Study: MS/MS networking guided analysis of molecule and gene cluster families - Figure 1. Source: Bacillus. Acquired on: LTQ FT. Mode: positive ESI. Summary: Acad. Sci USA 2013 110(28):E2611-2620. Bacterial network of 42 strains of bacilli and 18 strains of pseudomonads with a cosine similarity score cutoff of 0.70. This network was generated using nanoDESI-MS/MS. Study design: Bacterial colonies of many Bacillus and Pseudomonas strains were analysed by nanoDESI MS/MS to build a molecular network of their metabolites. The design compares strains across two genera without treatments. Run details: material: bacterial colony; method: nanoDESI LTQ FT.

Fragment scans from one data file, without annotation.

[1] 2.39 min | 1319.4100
{[509.2787, 24]|[510.3464, 4]|[671.3169, 44]|[672.3448, 11]|[833.3430, 66]|[834.3752, 17]|[993.3213, 2]|[995.3250, 85]|[996.3881, 27]|[1013.5059, 2]|[1155.4980, 2]|[1157.3641, 100]|[1158.3850, 37]|[1173.3655, 13]|[1174.4733, 7]|[1175.4905, 8]|[1176.5406, 3]|[1238.6034, 3]|[1259.4746, 5]|[1260.4440, 2]|[1273.4973, 3]|[1274.5220, 3]|[1287.4603, 2]|[1289.6282, 2]|[1299.4337, 5]|[1300.4404, 8]|[1301.4711, 5]|[1302.4557, 3]}

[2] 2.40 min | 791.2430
{[347.2431, 12]|[467.2117, 33]|[468.1992, 10]|[509.1831, 43]|[569.2037, 16]|[584.9901, 16]|[629.2036, 51]|[630.3638, 24]|[662.4540, 12]|[663.3180, 11]|[664.0571, 11]|[671.2583, 43]|[672.2557, 19]|[675.2826, 10]|[701.2023, 21]|[706.5109, 21]|[707.2882, 19]|[708.1744, 11]|[715.7549, 13]|[716.8737, 33]|[718.0062, 23]|[730.5474, 16]|[731.3276, 100]|[732.2896, 43]|[744.1338, 13]|[745.0627, 25]|[746.1772, 27]|[747.3448, 35]|[748.3785, 29]|[755.1855, 14]|[761.4142, 19]|[762.4988, 12]|[772.2758, 40]|[773.3284, 76]|[774.3331, 58]|[775.4839, 14]}

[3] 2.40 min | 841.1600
{[632.8983, 10]|[671.3241, 10]|[688.9848, 10]|[693.3821, 14]|[695.3760, 11]|[711.2533, 24]|[712.1910, 25]|[713.1492, 31]|[714.2473, 17]|[719.3102, 12]|[722.1432, 14]|[750.2269, 96]|[751.1982, 93]|[752.2067, 29]|[761.5355, 18]|[766.0770, 44]|[767.0670, 10]|[768.1654, 23]|[769.0648, 11]|[779.7906, 16]|[782.0270, 10]|[792.4417, 10]|[794.4399, 14]|[796.2052, 43]|[797.2195, 25]|[798.3147, 25]|[804.9344, 13]|[805.9231, 10]|[809.2870, 12]|[810.3372, 23]|[811.4023, 11]|[812.2761, 12]|[821.7406, 65]|[822.6759, 100]|[823.5726, 61]|[824.4135, 30]}

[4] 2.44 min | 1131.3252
{[645.0595, 10]|[807.2134, 21]|[808.3071, 7]|[849.1478, 7]|[923.8721, 8]|[925.0171, 8]|[969.3236, 28]|[970.2773, 14]|[1001.7991, 7]|[1011.2731, 15]|[1012.4456, 13]|[1013.3423, 32]|[1014.5109, 46]|[1039.7375, 10]|[1040.8097, 12]|[1045.5465, 8]|[1047.0364, 14]|[1054.7952, 9]|[1056.0740, 14]|[1056.8854, 12]|[1057.7831, 15]|[1069.9799, 7]|[1071.3717, 100]|[1072.4293, 64]|[1084.0175, 21]|[1084.9382, 17]|[1086.0205, 21]|[1086.9166, 17]|[1087.7921, 10]|[1094.0577, 9]|[1095.1307, 13]|[1100.3073, 11]|[1101.5096, 9]|[1112.0629, 27]|[1112.8502, 18]|[1113.8905, 60]}

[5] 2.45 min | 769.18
{[283.1527, 20]|[429.1760, 5]|[445.1550, 100]|[446.2199, 7]|[509.1498, 6]|[543.0565, 7]|[561.1057, 30]|[562.0527, 11]|[576.8715, 23]|[578.0344, 6]|[578.9896, 5]|[588.2086, 7]|[589.2566, 11]|[606.3472, 8]|[607.1816, 7]|[609.1677, 55]|[622.2145, 5]|[632.4380, 6]|[639.2383, 8]|[640.3598, 6]|[656.1088, 6]|[683.9990, 9]|[685.1036, 6]|[693.9802, 22]|[695.1470, 10]|[708.0927, 16]|[709.1582, 7]|[710.0897, 8]|[723.5369, 5]|[724.1907, 14]|[725.3899, 9]|[726.5090, 7]|[738.4253, 9]|[750.0818, 78]|[751.1597, 49]|[752.0723, 9]}

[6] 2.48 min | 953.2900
{[509.3096, 16]|[629.3083, 30]|[671.3054, 22]|[730.2106, 9]|[731.3232, 13]|[744.9118, 10]|[747.1110, 10]|[791.4514, 29]|[814.7275, 11]|[817.8318, 15]|[821.6935, 9]|[824.6299, 9]|[833.3011, 53]|[851.3079, 10]|[862.2668, 12]|[867.8037, 25]|[868.7096, 13]|[877.9860, 24]|[878.9587, 22]|[879.9452, 12]|[887.2465, 40]|[892.0706, 10]|[893.3268, 76]|[894.3217, 16]|[906.3539, 13]|[907.6073, 30]|[908.4108, 34]|[909.3263, 22]|[919.1506, 49]|[920.3251, 12]|[922.3289, 21]|[923.2362, 13]|[933.4153, 36]|[934.1379, 100]|[935.1564, 68]|[936.3317, 28]}

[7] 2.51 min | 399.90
{[128.9882, 3]|[250.1715, 6]|[255.1057, 7]|[273.1306, 4]|[298.1920, 4]|[309.1656, 3]|[339.1443, 4]|[340.0343, 2]|[353.1554, 2]|[354.0445, 2]|[381.0809, 10]|[381.9822, 100]|[383.1180, 12]}

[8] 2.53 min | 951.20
{[446.2632, 21]|[530.4421, 14]|[649.7305, 17]|[661.6218, 16]|[668.0057, 18]|[671.3899, 33]|[700.2213, 15]|[717.3746, 22]|[753.0353, 14]|[764.5964, 27]|[777.9902, 14]|[779.0979, 21]|[788.2874, 18]|[789.4703, 14]|[801.8457, 44]|[823.4886, 23]|[832.3419, 25]|[833.4645, 19]|[834.4633, 41]|[838.0244, 18]|[851.2738, 47]|[860.3402, 38]|[861.2213, 32]|[863.9154, 16]|[871.7804, 21]|[881.7275, 19]|[889.7811, 20]|[891.5408, 15]|[892.4905, 17]|[905.4210, 24]|[906.4836, 28]|[907.4591, 45]|[908.5782, 21]|[914.6797, 42]|[931.9083, 90]|[933.6837, 100]}

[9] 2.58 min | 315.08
{[112.8709, 10]|[129.1185, 13]|[147.1400, 9]|[152.1192, 9]|[167.1204, 16]|[180.9915, 11]|[196.0795, 8]|[197.2011, 15]|[198.2388, 14]|[201.0567, 8]|[210.2603, 10]|[214.1040, 24]|[224.1611, 16]|[229.0537, 9]|[230.1207, 30]|[231.1020, 9]|[231.9867, 20]|[237.9540, 11]|[241.1876, 26]|[246.1190, 64]|[247.1577, 10]|[248.1256, 24]|[255.2669, 28]|[256.2510, 13]|[259.1906, 13]|[260.2791, 20]|[268.1825, 24]|[270.2310, 15]|[272.1358, 23]|[272.8716, 64]|[279.1303, 19]|[280.0747, 11]|[287.1500, 15]|[296.1636, 48]|[297.1478, 100]|[298.1901, 44]}

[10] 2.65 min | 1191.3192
{[542.9709, 6]|[703.4070, 7]|[820.0278, 6]|[865.2572, 26]|[867.4221, 18]|[992.4387, 8]|[995.2194, 6]|[1009.4193, 8]|[1010.6399, 7]|[1011.3444, 15]|[1013.7000, 10]|[1026.7112, 6]|[1027.3536, 67]|[1028.4036, 20]|[1029.3232, 8]|[1059.7469, 7]|[1064.7919, 7]|[1071.5963, 6]|[1087.3069, 8]|[1099.3861, 9]|[1100.8737, 8]|[1105.8284, 7]|[1113.7480, 10]|[1114.9692, 7]|[1128.1799, 21]|[1129.3054, 100]|[1130.2708, 36]|[1141.6377, 12]|[1143.1418, 17]|[1144.4840, 11]|[1159.3979, 6]|[1160.3270, 7]|[1169.8059, 13]|[1170.6021, 15]|[1171.3236, 79]|[1172.2354, 27]}

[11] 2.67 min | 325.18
{[123.1448, 4]|[177.1592, 4]|[187.2187, 4]|[189.2220, 4]|[193.1667, 6]|[195.2513, 3]|[197.2490, 7]|[211.1874, 6]|[212.2652, 4]|[213.1838, 10]|[225.2650, 4]|[237.2885, 7]|[241.1998, 7]|[251.2062, 8]|[252.1784, 7]|[253.1778, 3]|[255.3215, 8]|[265.3196, 4]|[269.2778, 8]|[271.3073, 4]|[279.2890, 11]|[280.6904, 11]|[282.2164, 3]|[283.1461, 5]|[289.2205, 26]|[296.2596, 6]|[306.2575, 13]|[307.3530, 100]}

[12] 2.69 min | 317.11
{[100.0911, 6]|[105.1219, 3]|[109.1464, 4]|[117.1016, 4]|[118.0696, 2]|[133.0811, 4]|[135.1652, 3]|[159.1923, 4]|[173.2141, 3]|[174.2057, 3]|[188.0462, 2]|[195.2413, 4]|[199.2520, 3]|[207.2531, 4]|[209.9632, 3]|[214.1805, 2]|[217.0868, 7]|[233.2826, 7]|[235.0869, 4]|[235.9723, 2]|[241.0018, 3]|[255.3034, 4]|[257.1931, 6]|[260.0626, 25]|[261.1800, 8]|[262.0963, 10]|[271.1432, 6]|[273.1570, 4]|[274.1152, 2]|[275.0324, 5]|[281.2774, 9]|[298.2369, 14]|[299.2992, 100]}

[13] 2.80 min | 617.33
{[271.3124, 6]|[358.4231, 9]|[421.3200, 10]|[455.1002, 9]|[462.2479, 11]|[464.1959, 6]|[478.7875, 11]|[490.6873, 9]|[495.2385, 6]|[506.8801, 11]|[514.8820, 11]|[517.4542, 9]|[518.9724, 20]|[520.9302, 10]|[522.5565, 11]|[529.7125, 8]|[530.5898, 30]|[531.3049, 7]|[532.1899, 14]|[533.4030, 16]|[534.9670, 14]|[544.3910, 14]|[548.1548, 12]|[548.9078, 11]|[550.9147, 18]|[552.9778, 8]|[558.4489, 7]|[560.9523, 28]|[562.9368, 15]|[570.7957, 24]|[571.9328, 13]|[573.9233, 34]|[574.8589, 7]|[582.7732, 8]|[595.5805, 8]|[598.8949, 100]}

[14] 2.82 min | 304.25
{[99.1120, 4]|[121.1107, 6]|[122.0173, 4]|[123.0426, 6]|[131.1619, 3]|[133.1664, 9]|[135.0066, 9]|[136.0424, 13]|[151.0804, 4]|[163.2077, 8]|[169.1407, 5]|[183.2093, 4]|[191.1805, 6]|[193.2100, 5]|[201.2407, 3]|[203.1672, 6]|[215.1494, 4]|[219.2542, 6]|[227.2787, 5]|[231.1350, 7]|[233.1636, 3]|[236.7524, 3]|[241.3010, 7]|[244.2955, 4]|[245.2724, 4]|[247.2784, 12]|[249.2427, 12]|[258.2552, 5]|[261.1817, 7]|[262.2804, 4]|[267.2500, 21]|[268.3165, 4]|[285.2706, 100]|[286.3142, 31]|[287.0400, 42]|[288.1751, 7]}

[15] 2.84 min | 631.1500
{[492.8191, 10]|[510.3842, 15]|[524.3669, 9]|[530.4702, 19]|[531.9753, 9]|[532.9908, 22]|[542.3755, 9]|[545.8958, 21]|[546.8778, 100]|[547.9918, 52]|[549.0227, 21]|[557.0851, 12]|[558.0177, 12]|[558.9453, 23]|[560.8047, 9]|[561.7525, 27]|[562.8845, 48]|[564.0480, 15]|[568.9687, 10]|[570.3383, 23]|[572.5300, 9]|[574.8737, 16]|[575.8656, 10]|[576.9108, 9]|[580.7052, 10]|[583.7659, 19]|[584.8972, 22]|[585.8505, 27]|[586.8595, 23]|[588.0199, 15]|[590.8232, 16]|[592.3828, 11]|[603.1100, 10]|[612.0247, 31]|[612.8472, 69]|[613.9000, 31]}

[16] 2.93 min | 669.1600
{[327.2884, 6]|[341.1960, 5]|[342.1787, 7]|[343.1910, 2]|[355.2080, 13]|[356.2700, 11]|[357.3018, 9]|[371.9969, 2]|[429.0711, 71]|[430.0829, 100]|[431.0614, 33]|[446.1407, 5]|[514.8493, 3]|[556.9492, 3]|[569.0874, 3]|[570.8442, 6]|[577.8461, 2]|[582.3726, 3]|[585.1105, 12]|[586.7460, 12]|[588.9221, 3]|[600.4121, 6]|[603.9617, 5]|[606.7050, 2]|[617.0239, 3]|[621.2852, 2]|[623.2250, 4]|[624.9215, 3]|[626.1035, 3]|[630.0205, 3]|[640.6790, 2]|[649.8788, 3]|[650.9052, 11]|[651.8619, 8]|[652.7031, 8]}

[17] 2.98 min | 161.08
{[105.1116, 21]|[115.0577, 56]|[119.0860, 17]|[129.1640, 3]|[133.1780, 100]|[142.1218, 3]}

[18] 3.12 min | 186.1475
{[111.0453, 2]|[138.1345, 3]|[149.0952, 6]|[151.1247, 9]|[157.0926, 4]|[167.1289, 29]|[169.1821, 100]}

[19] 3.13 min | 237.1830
{[85.0985, 3]|[105.1397, 4]|[159.1167, 10]|[161.1889, 21]|[175.1573, 2]|[179.2247, 2]|[180.1707, 3]|[201.2249, 100]|[219.2173, 69]}

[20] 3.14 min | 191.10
{[73.0841, 4]|[93.0739, 2]|[101.1044, 9]|[105.1149, 3]|[106.9883, 7]|[112.1465, 3]|[117.0474, 4]|[119.1584, 8]|[135.1499, 24]|[136.1399, 2]|[145.0943, 12]|[149.0189, 17]|[155.1974, 7]|[163.2105, 8]|[173.1346, 100]|[174.0959, 7]}

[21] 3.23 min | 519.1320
{[221.1236, 3]|[281.1878, 100]|[298.1952, 2]|[298.9290, 12]|[341.0378, 2]|[415.0360, 4]|[503.0662, 60]}

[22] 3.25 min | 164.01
{[82.0494, 3]|[86.1134, 2]|[89.0532, 16]|[97.0448, 6]|[121.1629, 51]|[122.0285, 37]|[127.9859, 2]|[132.9998, 4]|[135.1172, 35]|[145.1686, 100]|[146.0951, 38]}

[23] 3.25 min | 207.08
{[119.1237, 3]|[122.0845, 100]|[131.1707, 15]|[135.1263, 2]|[149.1673, 4]|[161.1820, 2]|[165.1101, 2]|[188.1863, 11]}

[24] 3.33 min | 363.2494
{[149.1368, 80]|[167.1286, 3]|[246.3010, 15]|[246.9093, 100]|[265.1584, 35]|[307.1171, 2]|[316.0129, 3]|[345.0417, 4]}

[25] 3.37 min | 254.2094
{[109.1015, 6]|[123.1520, 6]|[128.1565, 4]|[136.1750, 4]|[137.1537, 7]|[139.1093, 4]|[147.1680, 3]|[151.0298, 5]|[159.1923, 8]|[163.1736, 3]|[175.1438, 7]|[176.2145, 4]|[177.1867, 6]|[179.2018, 5]|[180.2214, 5]|[183.1374, 4]|[191.2294, 4]|[193.1965, 7]|[195.2262, 4]|[197.1235, 35]|[198.1697, 12]|[199.2055, 5]|[209.1982, 15]|[210.1750, 4]|[211.2681, 13]|[213.2056, 3]|[217.2007, 27]|[226.2807, 5]|[235.1707, 100]|[236.2086, 36]|[237.2190, 64]}

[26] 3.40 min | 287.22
{[125.0346, 11]|[137.1734, 5]|[141.0614, 5]|[145.0998, 6]|[147.1620, 5]|[148.1332, 5]|[151.0608, 5]|[161.0652, 19]|[175.0843, 100]|[177.1170, 9]|[178.9970, 12]|[181.1252, 5]|[183.2279, 4]|[187.2150, 10]|[191.2065, 6]|[197.1731, 4]|[199.1660, 10]|[203.2459, 11]|[205.0909, 10]|[207.0837, 4]|[213.2549, 10]|[217.2591, 8]|[218.9393, 20]|[223.1286, 23]|[224.8685, 32]|[226.1993, 6]|[227.0323, 7]|[229.2267, 10]|[240.2387, 9]|[241.2262, 9]|[242.1350, 5]|[245.0309, 15]|[251.2287, 12]|[255.0425, 9]|[259.2753, 4]|[269.2926, 100]}

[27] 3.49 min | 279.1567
{[149.0970, 37]|[203.1162, 5]|[205.0889, 100]|[231.0531, 2]|[231.8601, 4]|[261.2948, 3]}

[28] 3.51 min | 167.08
{[95.1313, 21]|[97.0591, 9]|[99.1077, 5]|[106.1319, 5]|[109.0923, 56]|[118.9331, 2]|[121.1395, 100]|[122.1061, 20]|[124.1557, 19]|[125.0410, 74]|[126.0857, 6]|[131.1171, 15]|[132.0226, 2]|[135.9701, 5]|[138.1007, 41]|[151.1626, 9]|[156.0918, 2]}

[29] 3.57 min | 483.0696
{[158.9573, 22]|[199.1961, 27]|[203.2072, 29]|[216.0753, 21]|[224.2491, 37]|[269.1353, 27]|[270.3100, 26]|[274.0988, 25]|[286.2078, 66]|[293.3499, 29]|[298.2491, 23]|[313.1763, 68]|[315.9572, 30]|[337.2644, 25]|[342.7900, 80]|[353.4332, 31]|[370.4180, 27]|[382.0195, 29]|[385.1241, 29]|[386.3752, 21]|[398.2577, 42]|[398.9987, 40]|[400.0951, 23]|[400.9859, 34]|[410.6789, 21]|[413.1232, 24]|[413.9391, 44]|[414.8735, 67]|[426.7466, 38]|[433.1891, 23]|[437.1559, 27]|[438.1440, 22]|[438.8589, 46]|[440.0666, 40]|[448.9156, 100]|[456.0084, 28]}

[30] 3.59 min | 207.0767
{[93.1206, 4]|[107.0789, 6]|[111.0380, 5]|[121.0985, 4]|[123.0872, 6]|[124.1672, 6]|[136.1455, 2]|[149.0926, 8]|[150.0538, 4]|[151.1927, 23]|[152.1073, 2]|[167.2117, 6]|[168.1323, 2]|[177.1871, 5]|[190.2433, 25]|[191.2460, 100]}

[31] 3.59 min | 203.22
{[105.1156, 9]|[106.0989, 10]|[107.1169, 7]|[108.1101, 8]|[110.1027, 2]|[119.1204, 8]|[121.1551, 3]|[122.1060, 4]|[131.1652, 6]|[132.1550, 11]|[134.1583, 9]|[146.1888, 100]|[147.1673, 7]|[157.0957, 4]|[159.0873, 23]|[160.1375, 83]|[173.1765, 4]|[174.2119, 23]|[175.1669, 4]|[184.1358, 4]|[185.1700, 8]}

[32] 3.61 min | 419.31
{[127.0785, 43]|[149.1108, 97]|[161.2039, 7]|[165.1113, 5]|[167.1719, 12]|[168.9911, 8]|[175.1099, 7]|[181.0752, 7]|[193.1671, 4]|[203.0961, 12]|[217.2415, 8]|[245.2791, 7]|[250.9860, 10]|[265.2861, 11]|[273.1129, 5]|[274.1094, 51]|[275.0536, 100]|[279.2756, 8]|[287.2914, 10]|[293.0605, 70]|[295.1820, 13]|[301.3222, 8]|[307.2426, 8]|[329.0276, 9]|[330.0201, 9]|[331.2232, 8]|[335.0886, 20]|[337.2988, 5]|[347.8929, 5]|[351.0973, 8]|[363.4047, 6]|[382.8341, 11]|[384.7185, 22]|[385.4286, 72]|[401.4003, 74]|[402.3736, 9]}

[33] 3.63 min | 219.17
{[95.0354, 3]|[109.1399, 3]|[121.1617, 3]|[147.1208, 2]|[148.1125, 3]|[159.0992, 7]|[161.1590, 15]|[163.1752, 4]|[173.1862, 3]|[201.1676, 100]|[203.1547, 26]}

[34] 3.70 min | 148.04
{[91.1191, 2]|[106.1245, 10]|[120.9874, 100]|[129.1361, 21]|[131.0746, 86]|[133.1340, 12]}

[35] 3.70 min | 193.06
{[109.1383, 7]|[111.0995, 4]|[117.0648, 22]|[119.1064, 8]|[121.0781, 4]|[122.0580, 36]|[149.1810, 6]|[165.1836, 5]|[174.1369, 12]|[175.0954, 100]|[176.0871, 6]}

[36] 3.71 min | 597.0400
{[176.9613, 5]|[189.1580, 9]|[255.3003, 9]|[269.2347, 6]|[280.9629, 8]|[284.9007, 6]|[345.3242, 9]|[355.3476, 58]|[356.1238, 93]|[357.0801, 100]|[358.2222, 89]|[359.1271, 9]|[414.9800, 10]|[422.9985, 4]|[429.0362, 8]|[429.6714, 7]|[489.2785, 10]|[497.2798, 9]|[499.1406, 7]|[503.9475, 5]|[506.1296, 7]|[507.0490, 12]|[512.9343, 83]|[514.7562, 8]|[528.7510, 52]|[529.9848, 16]|[534.8134, 6]|[540.6991, 27]|[553.8746, 9]|[556.9551, 9]|[570.7368, 12]|[574.5251, 11]|[576.9733, 10]|[578.7007, 72]|[579.3281, 26]|[580.0092, 23]}

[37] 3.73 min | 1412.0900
{[1228.5245, 15]|[1272.4797, 13]|[1274.4795, 29]|[1276.3843, 16]|[1290.3224, 19]|[1292.2822, 19]|[1312.3936, 39]|[1313.3164, 13]|[1314.3541, 36]|[1326.3792, 100]|[1327.4186, 38]|[1328.3824, 96]|[1329.4775, 18]|[1332.2510, 17]|[1340.4579, 19]|[1342.4607, 13]|[1348.2520, 12]|[1349.3645, 13]|[1350.2877, 13]|[1353.7826, 22]|[1354.4348, 23]|[1355.6653, 21]|[1356.3855, 58]|[1357.4529, 13]|[1366.2434, 63]|[1367.3306, 27]|[1368.3798, 53]|[1369.4374, 26]|[1370.4219, 33]|[1380.6538, 11]|[1388.3314, 12]|[1389.1243, 17]|[1392.2446, 50]|[1393.4156, 34]|[1394.4069, 26]|[1410.2495, 29]}

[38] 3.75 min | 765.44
{[364.3997, 7]|[403.1161, 6]|[423.0997, 3]|[454.4911, 12]|[501.3609, 5]|[527.3209, 20]|[540.5875, 31]|[543.8477, 7]|[551.1775, 7]|[557.0602, 33]|[563.1243, 25]|[574.2274, 22]|[596.8433, 8]|[598.3693, 10]|[637.8354, 15]|[642.5714, 19]|[644.7455, 6]|[658.7963, 15]|[680.5306, 51]|[681.2020, 8]|[696.7719, 9]|[698.7151, 14]|[702.8820, 15]|[706.5586, 8]|[708.6464, 69]|[710.6242, 30]|[720.7092, 53]|[721.8112, 20]|[723.0095, 14]|[724.8888, 32]|[725.8701, 24]|[726.6952, 20]|[746.7234, 100]|[747.9008, 81]|[748.6757, 35]}

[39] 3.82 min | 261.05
{[92.9004, 4]|[95.1119, 10]|[114.1362, 7]|[123.1597, 11]|[125.1381, 2]|[128.8755, 5]|[152.9913, 10]|[155.1346, 11]|[160.1230, 5]|[161.1985, 45]|[170.0205, 7]|[177.1916, 10]|[185.1420, 8]|[193.0534, 6]|[196.1621, 8]|[201.1034, 19]|[205.1933, 28]|[218.8749, 11]|[225.0808, 24]|[232.8931, 7]|[243.1776, 100]|[244.1667, 34]}

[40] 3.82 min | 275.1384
{[86.8618, 3]|[89.1157, 11]|[107.1379, 68]|[117.0810, 5]|[133.0677, 8]|[135.0827, 8]|[140.9794, 2]|[145.1114, 9]|[147.0924, 6]|[160.2074, 3]|[163.1408, 7]|[164.1769, 8]|[169.1638, 4]|[191.2315, 6]|[200.0654, 2]|[214.2501, 6]|[216.2753, 25]|[218.2707, 8]|[228.2011, 5]|[229.2725, 26]|[231.1143, 8]|[231.7338, 5]|[233.1051, 11]|[247.0712, 13]|[250.3083, 4]|[256.2820, 100]|[258.2281, 4]|[259.2985, 7]}
